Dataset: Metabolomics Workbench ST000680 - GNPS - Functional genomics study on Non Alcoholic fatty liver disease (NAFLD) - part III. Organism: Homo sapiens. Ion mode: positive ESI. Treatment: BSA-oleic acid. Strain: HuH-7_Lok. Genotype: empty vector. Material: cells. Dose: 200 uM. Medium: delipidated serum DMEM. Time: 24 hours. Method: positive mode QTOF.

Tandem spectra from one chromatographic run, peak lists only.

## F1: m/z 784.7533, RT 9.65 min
peaks <- data.frame(Mz = c(784.7558, 264.2680, 502.4967, 184.0723, 280.2639, 766.7443, 530.4326, 570.4540, 262.2544, 558.4542, 236.2348, 782.2490, 530.5222, 500.4827),
  ab = c(100, 22, 20, 10, 1, 1, 1, 1, 1, 1, 1, 1, 1, 1))

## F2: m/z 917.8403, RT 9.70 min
peaks <- data.frame(Mz = c(618.5190, 900.7709, 882.7642, 602.5213, 617.5149, 604.5364, 620.5330, 630.5535, 592.5008, 601.5145, 603.5330, 619.5270, 591.4987, 629.5504, 594.5173, 606.5511, 572.4758, 578.5209, 644.5321, 600.5012, 593.5117, 571.4690, 577.5189, 605.5468, 576.5037, 339.2903, 632.5648, 566.4774),
  ab = c(100, 69, 62, 52, 51, 43, 35, 34, 32, 28, 22, 19, 18, 15, 14, 12, 11, 11, 10, 9, 9, 7, 7, 7, 6, 5, 4, 4))

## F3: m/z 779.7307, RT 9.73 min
peaks <- data.frame(Mz = c(508.4446, 523.5286, 536.4757, 480.4119, 507.4401, 761.7564, 522.4606, 534.4579, 522.5249, 479.4118, 541.5386, 562.4904, 494.4293, 535.4709, 548.4769, 564.5036, 576.5054, 520.4468, 482.4294, 521.4542, 506.4297, 550.4912, 493.4263, 510.4596, 540.5345, 561.4875, 547.4711, 481.4265),
  ab = c(100, 71, 61, 59, 54, 38, 37, 35, 34, 32, 32, 31, 30, 30, 30, 29, 25, 24, 21, 21, 20, 20, 19, 15, 15, 13, 13, 13))

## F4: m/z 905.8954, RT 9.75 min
peaks <- data.frame(Mz = c(905.8984, 102.1288, 606.5131, 605.5307, 804.7855, 888.7701, 590.5183, 604.5407, 577.5187, 603.5365, 823.6780, 631.5566, 620.5320, 847.6805, 870.7681, 592.5083, 589.5231, 632.5482, 560.4734, 588.5096, 618.5305, 559.4753, 578.5164, 887.7858, 887.8170, 619.5298, 618.5583, 861.6568),
  ab = c(100, 16, 13, 9, 6, 5, 4, 4, 4, 3, 3, 3, 3, 2, 2, 2, 2, 2, 2, 2, 2, 2, 2, 1, 1, 1, 1, 1))

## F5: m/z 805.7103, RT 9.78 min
peaks <- data.frame(Mz = c(523.5284, 787.7742, 522.5246, 541.5392, 534.4603, 540.5352, 562.4916, 508.4430, 548.4766, 533.4568, 506.4291, 536.4752, 520.4435, 505.5181, 507.4407, 576.5073, 505.4256, 284.2948, 574.4918, 561.4871, 535.4737, 547.4729, 788.6809, 504.5120, 519.4383, 567.5515, 266.2836, 590.5251),
  ab = c(100, 67, 62, 45, 29, 25, 16, 16, 15, 15, 14, 14, 11, 10, 9, 9, 8, 8, 7, 7, 7, 7, 7, 6, 6, 6, 5, 5))

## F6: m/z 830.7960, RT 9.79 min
peaks <- data.frame(Mz = c(559.4723, 533.4561, 587.5034, 531.4391, 545.4547, 548.5389, 575.5013, 813.6962, 547.4695, 573.4879, 561.4861, 812.7858, 519.4385, 566.5511, 599.5059, 522.5241, 589.5196, 535.4711, 601.5204, 311.2567, 507.4397, 795.6861, 339.2911, 505.4244, 521.4544, 560.4739, 571.4744, 615.5373),
  ab = c(100, 97, 51, 43, 43, 42, 40, 40, 40, 39, 37, 27, 21, 14, 14, 13, 12, 11, 10, 7, 7, 7, 6, 6, 6, 5, 5, 4))

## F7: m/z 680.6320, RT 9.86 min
peaks <- data.frame(Mz = c(663.4515, 607.3886, 551.3316, 495.2667, 680.6326, 409.3827, 439.2060, 327.3087),
  ab = c(100, 32, 22, 17, 16, 8, 5, 2))

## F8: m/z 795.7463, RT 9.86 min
peaks <- data.frame(Mz = c(523.4631, 524.4673, 522.4597, 495.4309, 550.4836, 496.4358, 549.4783, 578.5128, 494.4304, 551.4946, 577.5107, 521.4499, 552.4976, 548.4728, 576.5054, 606.5452, 520.4438, 497.4457, 580.5239, 493.4270, 778.6911, 605.5435, 579.5281, 498.4482, 547.4771, 793.1785, 519.4443, 604.5361),
  ab = c(100, 81, 74, 59, 55, 48, 43, 42, 37, 37, 37, 34, 33, 19, 18, 11, 11, 10, 9, 9, 9, 9, 8, 7, 4, 4, 3, 2))

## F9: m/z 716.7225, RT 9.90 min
peaks <- data.frame(Mz = c(716.7224, 348.3623, 575.5070, 698.7222, 366.3705, 376.3927, 320.3352, 336.3633, 686.7241, 699.6000, 601.5182, 292.2998, 368.3945, 714.4353, 369.3512, 699.5739, 331.3385),
  ab = c(100, 26, 9, 6, 5, 4, 3, 2, 1, 1, 1, 1, 1, 1, 1, 1, 1))

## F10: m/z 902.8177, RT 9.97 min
peaks <- data.frame(Mz = c(902.8100, 603.5312, 102.1280, 88.1125, 577.5195, 629.5207, 575.5029, 563.5044, 601.5172, 589.5224, 617.5391, 591.5265, 885.7798, 885.8036, 615.5258),
  ab = c(100, 18, 13, 4, 3, 2, 1, 1, 1, 1, 1, 1, 1, 1, 1))

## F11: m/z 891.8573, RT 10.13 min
peaks <- data.frame(Mz = c(578.5213, 88.1130, 577.5185, 606.5508, 874.7535, 604.5366, 605.5504, 89.1165, 603.5313, 592.4933, 591.4946, 618.5115, 592.5193),
  ab = c(100, 85, 54, 19, 14, 13, 10, 10, 5, 4, 3, 3, 2))

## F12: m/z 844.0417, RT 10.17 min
peaks <- data.frame(Mz = c(575.5060, 573.4865, 545.4557, 547.4695, 577.5213, 521.4626, 571.4722, 827.7101, 601.5259, 599.5017, 549.4778, 339.2870, 603.5259, 809.7119, 313.2686, 827.7394, 233.1903, 549.4987, 576.5162, 574.4841, 629.5468, 601.4977, 521.4369, 571.4980),
  ab = c(100, 38, 29, 19, 18, 14, 8, 7, 7, 7, 6, 5, 5, 5, 5, 4, 4, 3, 3, 3, 3, 3, 3, 3))

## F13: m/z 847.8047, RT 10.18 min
peaks <- data.frame(Mz = c(576.5050, 548.4745, 575.5016, 550.4896, 547.4707, 604.5367, 549.4861, 602.5219, 574.4908, 830.7322, 603.5347, 573.4879, 578.5208, 601.5192, 577.5190, 522.4608, 339.2895, 340.2933, 311.2584, 521.4572, 845.0530, 812.7231, 237.2209, 312.2622, 263.2370, 630.5545, 265.2526, 313.2739),
  ab = c(100, 82, 76, 68, 66, 56, 53, 43, 42, 38, 33, 25, 23, 22, 18, 14, 13, 9, 9, 9, 7, 7, 7, 6, 6, 5, 5, 5))

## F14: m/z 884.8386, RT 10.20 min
peaks <- data.frame(Mz = c(575.5048, 561.4885, 585.4883, 613.5206, 867.7454, 615.5358, 587.5039, 563.5041, 599.5056, 866.8359, 589.5177, 339.2902, 573.4879, 627.5372, 849.7324, 601.5199, 611.5002, 311.2591, 625.5208, 629.5487, 275.2368, 559.4714, 289.2528, 257.2269, 881.9483, 549.4880, 603.5345, 547.4753),
  ab = c(100, 69, 45, 44, 42, 26, 23, 22, 20, 17, 15, 12, 12, 10, 8, 8, 8, 8, 7, 7, 7, 5, 5, 4, 4, 4, 4, 4))

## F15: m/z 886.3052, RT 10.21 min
peaks <- data.frame(Mz = c(576.5056, 562.4882, 575.5013, 586.4907, 868.7492, 614.5245, 563.4998, 587.5051, 616.5316, 564.5079, 869.7507, 615.5310, 604.6041, 585.4926, 581.8367, 588.5043, 561.4796, 600.5020, 613.5154, 589.5182, 868.8494, 577.5055, 561.5036, 590.5247, 574.5001, 339.2874, 628.5400, 591.5325),
  ab = c(100, 67, 66, 52, 44, 38, 37, 34, 32, 30, 29, 28, 28, 26, 25, 24, 23, 23, 22, 21, 20, 20, 19, 15, 12, 12, 12, 12))

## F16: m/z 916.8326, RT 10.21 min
peaks <- data.frame(Mz = c(916.8255, 88.1127, 603.5346, 605.5500, 899.7722, 617.5080, 577.5184, 881.7442, 616.5034, 604.5438, 631.5774, 743.6219, 341.3044, 615.4932, 913.8973),
  ab = c(100, 28, 18, 10, 9, 7, 3, 2, 2, 1, 1, 1, 1, 1, 1))

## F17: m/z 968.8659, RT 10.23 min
peaks <- data.frame(Mz = c(968.8560, 603.5356, 88.1126, 669.5460, 575.5007, 629.5537, 951.7881, 339.2924, 102.1263, 601.5109, 951.6647, 627.5342, 951.8324, 573.4839),
  ab = c(100, 11, 11, 3, 2, 2, 1, 1, 1, 1, 1, 1, 1, 1))

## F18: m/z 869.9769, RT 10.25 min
peaks <- data.frame(Mz = c(601.5235, 603.5312, 547.4808, 627.5356, 573.4993, 852.7249, 88.1139, 233.1868, 597.4940, 549.4789, 866.9001, 599.5110, 571.4532, 546.4557, 523.4996, 600.4912, 571.4776, 853.7278, 289.2450, 313.2705, 523.4551, 853.6962, 851.7426, 801.6903, 782.5833, 587.5023, 580.5474, 575.5049),
  ab = c(100, 84, 74, 59, 35, 33, 30, 27, 27, 26, 22, 21, 18, 18, 17, 16, 14, 14, 13, 12, 10, 10, 10, 9, 9, 8, 8, 8))

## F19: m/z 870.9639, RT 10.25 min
peaks <- data.frame(Mz = c(601.5193, 547.4734, 603.5360, 571.4723, 573.4874, 233.1901, 853.7296, 599.5038, 549.4893, 597.4874, 575.5065, 313.2735, 339.2898, 835.7165, 627.5342, 577.5255, 289.2553, 545.4592, 309.2457, 867.9767, 271.2431, 107.0497, 625.5282, 311.2604, 263.2398),
  ab = c(100, 80, 62, 39, 37, 37, 26, 19, 14, 13, 12, 9, 7, 6, 5, 4, 4, 4, 4, 3, 3, 3, 3, 3, 3))

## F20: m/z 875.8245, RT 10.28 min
peaks <- data.frame(Mz = c(576.5048, 575.4998, 604.5377, 605.5413, 606.5446, 603.5333, 858.7607, 551.4934, 574.4908, 552.4966, 550.4903, 578.5167, 602.5217, 577.5112, 601.5136, 573.4844, 549.4850, 579.5281, 872.9852, 840.7505, 630.5459, 580.5254, 340.2920, 629.5411, 339.2899, 265.2520),
  ab = c(100, 72, 72, 54, 48, 32, 22, 22, 20, 15, 14, 11, 10, 10, 7, 5, 4, 4, 4, 3, 3, 3, 3, 2, 2, 2))

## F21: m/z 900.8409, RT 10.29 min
peaks <- data.frame(Mz = c(576.5079, 601.5151, 577.5105, 883.7695, 603.5305, 600.5078, 575.5037, 602.5239, 629.5433, 628.5405, 605.5416, 604.5392, 599.5054, 865.7570, 627.5337, 339.2896, 340.2937, 289.2528, 290.2564, 631.5590, 574.4926, 897.9111, 311.2582, 630.5544, 312.2614, 578.5216, 579.5264, 271.2416),
  ab = c(100, 98, 98, 86, 78, 57, 47, 47, 44, 33, 32, 30, 18, 15, 15, 14, 13, 9, 8, 8, 7, 7, 7, 6, 6, 6, 6, 6))

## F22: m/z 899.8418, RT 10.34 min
peaks <- data.frame(Mz = c(576.5067, 575.5034, 600.5072, 882.7629, 628.5383, 630.5540, 578.5226, 599.5040, 602.5222, 604.5392, 627.5356, 577.5190, 626.5231, 629.5513, 601.5192, 339.2893, 574.4916, 603.5344, 864.7534, 289.2525, 573.4863, 340.2929, 271.2417, 625.5192, 311.2577, 896.9101, 290.2559, 313.2738),
  ab = c(100, 66, 51, 47, 39, 30, 28, 26, 23, 18, 17, 16, 14, 12, 12, 12, 12, 9, 9, 9, 8, 8, 6, 6, 6, 6, 5, 4))

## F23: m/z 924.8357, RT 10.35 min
peaks <- data.frame(Mz = c(601.5188, 603.5338, 625.5192, 907.7773, 627.5350, 339.2898, 653.5496, 599.5042, 575.5046, 629.5510, 287.2373, 889.7664, 289.2527, 651.5343, 269.2267, 271.2420, 337.2739, 203.1791, 921.8477, 549.4874, 577.5176, 573.4886, 265.2524, 205.1948, 655.5654, 551.4871, 547.4744),
  ab = c(100, 94, 81, 65, 46, 22, 15, 12, 10, 10, 10, 9, 8, 6, 6, 6, 5, 5, 5, 5, 5, 5, 3, 3, 3, 2, 2))

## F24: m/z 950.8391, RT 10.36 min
peaks <- data.frame(Mz = c(651.5350, 933.7961, 603.5344, 575.5032, 653.5509, 604.5359, 679.5631, 601.5193, 605.5399, 627.5331, 339.2898, 650.5228, 629.5499, 625.5173, 577.5167, 915.7842, 313.2512, 947.7829, 599.5054, 573.4883, 341.2847, 311.2532, 677.5479, 626.5177),
  ab = c(100, 81, 46, 39, 26, 25, 24, 23, 21, 15, 10, 9, 8, 8, 7, 6, 6, 5, 5, 5, 4, 4, 4, 3))

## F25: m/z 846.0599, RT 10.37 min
peaks <- data.frame(Mz = c(577.5201, 575.5090, 547.4659, 563.5040, 573.4885, 603.5299, 523.4847, 549.4770, 547.4919, 576.5134, 787.6071, 548.4872, 601.5164, 545.4550, 576.5464, 265.2458, 573.5128, 549.5043, 574.5057, 844.0340, 339.2923, 591.5308, 587.5819, 521.4587, 591.5590, 313.2768, 265.2626, 235.2040),
  ab = c(100, 71, 37, 30, 27, 19, 19, 17, 15, 11, 10, 7, 7, 6, 6, 5, 5, 5, 5, 4, 4, 4, 4, 4, 3, 3, 3, 2))

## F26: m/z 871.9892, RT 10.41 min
peaks <- data.frame(Mz = c(603.5384, 573.4922, 549.4927, 575.5031, 601.5080, 602.5150, 603.5710, 574.4875, 313.2657, 575.5295, 784.5668, 601.5456, 855.7205, 854.7753, 339.2921, 599.4951, 289.2558, 604.5222, 577.5150, 551.5118, 548.4865, 602.5441, 586.4697, 576.5010, 549.5298, 521.4759, 184.0760, 854.7464),
  ab = c(100, 61, 48, 27, 23, 17, 14, 12, 11, 10, 9, 8, 8, 8, 7, 7, 7, 6, 6, 6, 6, 5, 5, 5, 5, 4, 4, 4))

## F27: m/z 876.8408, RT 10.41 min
peaks <- data.frame(Mz = c(577.5092, 576.5062, 605.5403, 604.5374, 579.5244, 603.5288, 578.5215, 575.5028, 602.5230, 859.7675, 550.4908, 551.4949, 601.5201, 340.2932, 339.2896, 631.5577, 841.7551, 873.9900, 549.4874, 630.5549, 265.2512, 341.2964, 314.2771, 313.2737, 266.2558, 263.2369, 237.2209, 264.2398),
  ab = c(100, 97, 79, 71, 56, 55, 54, 47, 34, 29, 12, 12, 10, 8, 7, 6, 6, 5, 5, 5, 4, 3, 3, 3, 3, 3, 2, 2))

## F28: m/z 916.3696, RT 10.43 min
peaks <- data.frame(Mz = c(611.8801, 612.8863, 613.8907, 610.8734, 614.8963, 633.6411, 59.0632),
  ab = c(100, 91, 37, 9, 4, 3, 3))

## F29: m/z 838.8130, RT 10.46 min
peaks <- data.frame(Mz = c(565.5101, 564.5068, 538.4910, 539.4938, 579.5252, 578.5225, 551.4968, 566.5186, 553.5067, 567.5262, 537.4846, 552.5030, 550.4877, 563.5023, 593.5396, 592.5359, 577.5189, 549.4888, 536.4741, 821.7578, 535.4704, 591.5346, 836.0862, 313.2773),
  ab = c(100, 81, 59, 58, 54, 44, 35, 30, 29, 28, 23, 23, 23, 22, 13, 12, 11, 9, 5, 5, 3, 3, 2, 2))

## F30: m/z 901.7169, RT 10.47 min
peaks <- data.frame(Mz = c(602.5214, 604.5361, 601.5176, 603.5333, 884.7780, 578.5211, 630.5535, 576.5068, 577.5184, 628.5386, 575.5036, 629.5513, 339.2891, 866.7691, 627.5356, 340.2935, 263.2371, 550.4919, 898.9252, 549.4885, 265.2527, 245.2261, 289.2527, 264.2409, 313.2740, 656.5707, 632.5709, 271.2421),
  ab = c(100, 99, 81, 80, 72, 52, 43, 40, 39, 32, 28, 23, 23, 18, 16, 15, 13, 13, 9, 8, 7, 7, 6, 6, 5, 5, 4, 4))

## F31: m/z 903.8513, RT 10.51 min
peaks <- data.frame(Mz = c(604.5388, 603.5352, 579.5272, 886.7929, 580.5308, 578.5243, 602.5238, 629.5425, 605.5425, 630.5466, 606.5443, 577.5201, 632.5653, 265.2525, 868.7787, 900.9333, 628.5382, 576.5087),
  ab = c(100, 68, 20, 16, 14, 13, 6, 6, 5, 5, 5, 4, 3, 3, 3, 2, 2, 2))

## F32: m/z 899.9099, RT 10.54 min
peaks <- data.frame(Mz = c(577.5154, 576.5029, 601.5220, 603.5309, 627.5516, 575.4995, 600.5170, 599.5022, 602.5292, 628.5508, 629.5579, 616.6307, 339.2745, 551.5023, 626.5160, 600.4948, 630.5605, 271.2369, 897.9365, 630.5305, 598.4874, 341.2884, 313.2639, 313.2781, 601.4929, 812.6271),
  ab = c(100, 43, 43, 38, 36, 27, 23, 20, 17, 17, 13, 13, 11, 11, 10, 10, 7, 7, 6, 5, 5, 4, 3, 3, 3, 3))

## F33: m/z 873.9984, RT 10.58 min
peaks <- data.frame(Mz = c(576.5152, 575.4947, 574.5018, 603.5239, 573.5140, 591.5472, 574.4720, 575.5317, 602.5247, 604.5621, 603.5428, 551.5019, 786.5765, 604.5135, 601.5007, 599.5233, 604.5381, 577.5129, 549.4951, 549.4730, 577.5349),
  ab = c(100, 96, 86, 77, 63, 58, 45, 42, 38, 32, 30, 21, 18, 16, 16, 16, 11, 11, 10, 8, 5))

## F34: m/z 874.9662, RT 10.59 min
peaks <- data.frame(Mz = c(575.5020, 603.5341, 577.5167, 601.5193, 551.4998, 857.7630, 605.5494, 549.4901, 339.2913, 629.5491, 313.2764),
  ab = c(100, 52, 32, 18, 12, 7, 7, 4, 3, 3, 2))

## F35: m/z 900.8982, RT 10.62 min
peaks <- data.frame(Mz = c(577.5190, 601.5189, 603.5335, 627.5341, 883.7749, 629.5473, 575.5032, 339.2898, 289.2530, 313.2732, 271.2419, 865.7621, 631.5651, 551.5040, 599.5000, 263.2363, 549.4882, 579.5375),
  ab = c(100, 88, 61, 26, 22, 13, 11, 8, 6, 5, 4, 4, 4, 3, 2, 2, 2, 2))

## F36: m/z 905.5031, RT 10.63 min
peaks <- data.frame(Mz = c(605.5413, 604.5378, 606.5446, 603.5339, 888.8003, 579.5258, 631.5558, 578.5216, 632.5612, 580.5233, 630.5505, 887.7986, 577.5145, 607.5565),
  ab = c(100, 69, 62, 19, 9, 9, 7, 7, 5, 5, 4, 3, 3, 2))

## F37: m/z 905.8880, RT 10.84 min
peaks <- data.frame(Mz = c(606.5523, 604.5379, 605.5486, 603.5339, 632.5698, 578.5228, 577.5203, 580.5381, 631.5668, 888.8110, 579.5349, 634.5859, 265.2524, 902.9395, 576.5075, 633.5832, 608.5633, 266.2562, 575.5038, 341.3053, 339.2896),
  ab = c(100, 74, 74, 54, 31, 28, 17, 16, 16, 15, 9, 8, 5, 4, 4, 3, 3, 3, 2, 2, 2))

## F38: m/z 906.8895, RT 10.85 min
peaks <- data.frame(Mz = c(607.5564, 606.5528, 605.5441, 604.5386, 603.5355, 633.5739, 579.5278, 578.5236, 632.5703, 889.8138, 581.5403, 580.5403, 577.5174, 635.5880, 631.5659, 634.5846, 903.9437, 265.2527, 266.2556, 576.5060),
  ab = c(100, 96, 88, 67, 24, 20, 18, 15, 15, 11, 9, 9, 8, 5, 4, 4, 3, 3, 2, 2))

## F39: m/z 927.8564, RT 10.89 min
peaks <- data.frame(Mz = c(604.5400, 628.5359, 603.5362, 627.5383, 910.7966, 629.5518, 339.2899, 630.5591, 602.5257, 289.2536, 271.2413, 601.5191, 340.2936, 924.8546, 892.7708, 576.5070, 656.5753, 290.2557, 205.1945, 606.5508, 575.5040, 605.5643),
  ab = c(100, 67, 58, 30, 30, 10, 10, 8, 8, 6, 5, 5, 5, 4, 3, 3, 3, 3, 3, 3, 2, 2))

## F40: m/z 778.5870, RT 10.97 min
peaks <- data.frame(Mz = c(778.5803, 116.1441, 743.6261, 473.3319, 760.6431, 737.5507, 221.0450, 761.6147, 102.0875, 369.3436, 719.4898, 522.5165),
  ab = c(100, 45, 26, 12, 4, 4, 3, 3, 2, 2, 1, 1))

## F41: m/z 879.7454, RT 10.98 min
peaks <- data.frame(Mz = c(578.5215, 580.5371, 606.5530, 579.5319, 577.5194, 605.5481, 552.5076, 551.5012, 608.5739, 862.7917, 607.5617),
  ab = c(100, 98, 85, 65, 50, 45, 5, 4, 4, 3, 3))

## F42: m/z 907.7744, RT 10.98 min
peaks <- data.frame(Mz = c(606.5540, 605.5501, 608.5684, 634.5859, 607.5665, 580.5380, 633.5820, 578.5237, 579.5353, 577.5198, 552.5078, 551.5046, 890.8269, 662.6166, 904.9518, 524.4760, 523.4722, 661.6115),
  ab = c(100, 75, 71, 60, 49, 38, 34, 32, 24, 20, 13, 8, 7, 6, 4, 3, 2, 2))

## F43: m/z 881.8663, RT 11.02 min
peaks <- data.frame(Mz = c(580.5390, 608.5708, 579.5362, 607.5671, 552.5084, 551.5045, 636.5977),
  ab = c(100, 59, 56, 27, 11, 7, 3))

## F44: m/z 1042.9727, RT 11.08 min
peaks <- data.frame(Mz = c(1042.9663, 102.1278, 695.5636, 1039.5839),
  ab = c(100, 14, 2, 2))

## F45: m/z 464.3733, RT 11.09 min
peaks <- data.frame(Mz = c(464.3798, 74.0987, 139.1163, 199.0947, 447.1115, 88.1107, 102.1289, 431.0777, 381.2014, 73.8794),
  ab = c(100, 70, 10, 9, 9, 8, 6, 4, 4, 2))

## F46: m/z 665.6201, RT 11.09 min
peaks <- data.frame(Mz = c(665.6178, 383.3676, 301.2875, 313.2924, 609.3889, 497.2549, 369.3536, 287.2782, 189.1621, 161.1315, 496.2635, 149.1252, 163.1479, 327.3023, 457.4098, 525.4533, 473.4471, 271.2548, 383.3981, 341.3046, 377.3468, 69.0736, 389.3372, 215.1811, 370.3499, 147.1145, 259.2363, 553.3470),
  ab = c(100, 14, 13, 6, 6, 3, 3, 3, 2, 2, 2, 2, 2, 2, 2, 1, 1, 1, 1, 1, 1, 1, 1, 1, 1, 1, 1, 1))

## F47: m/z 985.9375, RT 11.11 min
peaks <- data.frame(Mz = c(686.6198, 968.8781, 685.6157, 688.6365, 660.6050, 630.5586, 604.5412, 602.5270, 659.6016, 687.6341, 714.6522, 603.5384, 601.5222, 684.6045, 629.5546, 658.5883, 606.5568, 712.6354, 632.5721, 950.8661, 605.5526, 657.5853, 576.5079, 683.6022, 713.6486, 634.5875, 631.5688, 575.5038),
  ab = c(100, 58, 55, 50, 44, 32, 30, 30, 24, 23, 21, 20, 20, 19, 19, 17, 15, 14, 12, 12, 10, 9, 9, 8, 8, 7, 7, 6))

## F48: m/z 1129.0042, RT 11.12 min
peaks <- data.frame(Mz = c(1129.0134, 575.5071, 603.5359, 829.7272, 577.5194, 857.7614, 573.4884, 855.7422, 547.4732, 601.5222, 549.4924, 1111.9874, 883.7894, 1125.4230, 811.7280, 339.2876, 578.5210, 574.5001, 854.7512, 837.7167, 605.5536, 831.7859, 827.6810, 604.5288, 311.2594, 1112.0425),
  ab = c(100, 23, 17, 16, 10, 7, 7, 6, 6, 5, 5, 4, 2, 1, 1, 1, 1, 1, 1, 1, 1, 1, 1, 1, 1, 1))

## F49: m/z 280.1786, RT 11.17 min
peaks <- data.frame(Mz = c(149.0230, 150.0265, 206.0898, 205.0862, 121.0278, 122.0315),
  ab = c(100, 97, 16, 6, 5, 4))

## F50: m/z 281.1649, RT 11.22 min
peaks <- data.frame(Mz = c(151.0281, 150.0251, 149.0222, 207.0904, 281.1679, 206.0884, 121.0266, 205.0814, 122.0307, 123.0299),
  ab = c(100, 90, 60, 23, 14, 9, 4, 4, 3, 2))

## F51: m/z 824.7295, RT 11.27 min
peaks <- data.frame(Mz = c(369.3515, 551.5061, 807.7025, 579.5304, 550.4828, 243.2093, 577.5298, 367.3344, 523.4763, 550.5045, 525.4786, 524.4822, 215.1807),
  ab = c(100, 43, 7, 6, 3, 3, 3, 3, 3, 2, 2, 2, 2))
